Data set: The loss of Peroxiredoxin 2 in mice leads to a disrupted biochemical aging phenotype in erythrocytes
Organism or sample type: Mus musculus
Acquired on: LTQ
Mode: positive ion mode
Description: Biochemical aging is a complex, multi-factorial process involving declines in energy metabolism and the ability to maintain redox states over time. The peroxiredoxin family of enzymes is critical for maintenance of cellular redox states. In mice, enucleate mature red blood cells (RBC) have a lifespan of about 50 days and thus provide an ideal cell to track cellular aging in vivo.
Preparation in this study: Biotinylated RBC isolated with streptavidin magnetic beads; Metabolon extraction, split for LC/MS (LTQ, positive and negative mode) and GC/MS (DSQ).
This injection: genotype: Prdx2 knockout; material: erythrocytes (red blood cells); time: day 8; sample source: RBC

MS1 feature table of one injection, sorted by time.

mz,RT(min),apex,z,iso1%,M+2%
410.2,1.11,7.5e3,-,-,-
250.2,1.11,6.9e3,-,-,-
321.8,1.11,2.3e4,-,-,-
411.2,1.11,1.3e4,-,-,-
330.0,1.11,1.3e4,-,-,-
253.1,1.11,1.0e4,-,-,-
267.4,1.11,8.6e3,-,-,-
374.9,1.12,2.1e4,-,-,-
301.0,1.12,1.9e4,-,-,-
237.0,1.12,1.5e4,-,-,-
108.1,1.12,1.4e4,-,-,-
259.0,1.12,1.4e4,-,-,-
328.8,1.12,1.3e4,-,-,-
216.3,1.12,1.2e4,-,-,-
358.0,1.12,1.2e4,-,-,-
322.4,1.12,1.2e4,-,-,-
270.1,1.12,9.4e3,-,-,-
392.1,1.12,9.4e3,-,-,-
512.8,1.12,7.7e3,-,-,-
212.9,1.13,4.9e4,-,-,-
546.7,1.13,4.6e4,1,31,-
175.1,1.13,3.4e4,-,-,-
303.1,1.13,3.2e4,-,-,-
340.1,1.13,2.2e4,-,-,-
136.2,1.13,2.1e4,-,-,-
191.1,1.13,1.7e4,-,-,-
296.0,1.13,1.1e4,-,-,-
351.0,1.13,1.0e4,-,-,-
265.9,1.13,9.6e3,-,-,-
134.2,1.13,9.2e3,-,-,-
759.8,1.13,9.2e3,-,-,-
683.6,1.13,7.4e3,-,-,-
302.1,1.13,2.3e4,-,-,-
252.0,1.13,9.8e3,-,-,-
253.5,1.13,9.0e3,-,-,-
341.9,1.13,8.3e3,-,-,-
300.2,1.13,7.6e3,-,-,-
446.9,1.13,7.3e3,-,-,-
579.6,1.13,7.1e3,1,45,-
287.0,1.14,9.2e3,-,-,-
114.2,1.15,4.8e4,-,-,-
229.1,1.15,2.3e4,-,-,-
364.1,1.15,7.6e3,-,-,-
392.7,1.16,9.7e3,-,-,-
668.1,1.16,9.6e3,1,62,-
251.1,1.17,2.1e4,-,-,-
290.1,1.17,1.5e4,-,-,-
443.6,1.17,5.8e4,-,-,-
292.2,1.17,2.8e4,1,20,20
259.1,1.17,1.2e4,-,-,-
273.0,1.18,2.5e4,1,22,-
289.0,1.18,2.0e4,-,-,-
411.9,1.18,1.1e4,1,42,-
526.9,1.18,1.0e4,-,-,-
223.9,1.19,2.4e4,-,-,-
209.2,1.19,1.9e4,-,-,-
178.1,1.19,1.9e4,-,-,-
214.1,1.19,1.0e4,-,-,-
111.1,1.20,7.8e3,-,-,-
237.1,1.20,7.5e3,-,-,-
236.1,1.20,7.2e3,-,-,-
205.1,1.21,3.4e4,-,-,-
744.0,1.21,2.4e4,1,18,10
215.1,1.21,1.3e4,-,-,-
106.2,1.21,6.7e3,-,-,-
120.2,1.22,7.4e3,-,-,-
686.0,1.24,1.6e4,1,33,-
508.2,1.24,1.4e4,-,-,-
412.3,1.24,8.0e3,-,-,-
404.2,1.24,2.4e4,1,28,12
383.2,1.25,4.7e4,1,19,14
212.1,1.25,1.4e4,-,-,-
233.2,1.25,1.1e4,-,-,-
394.4,1.26,3.1e4,-,-,-
248.2,1.26,1.6e4,-,-,-
209.9,1.26,3.5e4,-,-,-
247.1,1.26,2.1e4,-,-,-
352.2,1.26,8.6e3,-,-,-
382.0,1.26,7.3e3,-,-,-
167.0,1.27,4.2e4,-,-,-
121.1,1.27,2.9e4,-,-,-
344.1,1.27,2.8e4,1,25,-
217.1,1.27,2.7e4,-,-,-
142.2,1.27,7.0e3,-,-,-
127.2,1.28,1.9e4,-,-,-
366.1,1.28,1.7e4,1,26,14
160.1,1.28,1.2e4,-,-,-
246.1,1.28,1.1e4,-,-,-
276.1,1.29,1.8e4,-,-,-
138.3,1.30,5.2e4,-,-,-
145.1,1.30,3.1e4,-,-,-
235.0,1.30,2.0e4,-,-,-
411.7,1.30,1.1e4,-,-,-
237.1,1.30,1.0e4,-,-,-
278.4,1.31,2.0e4,-,-,-
470.1,1.31,1.6e4,1,29,-
411.2,1.31,1.5e4,-,-,-
206.1,1.31,1.4e4,-,-,-
194.1,1.31,1.3e4,-,-,-
556.1,1.31,1.2e4,-,-,-
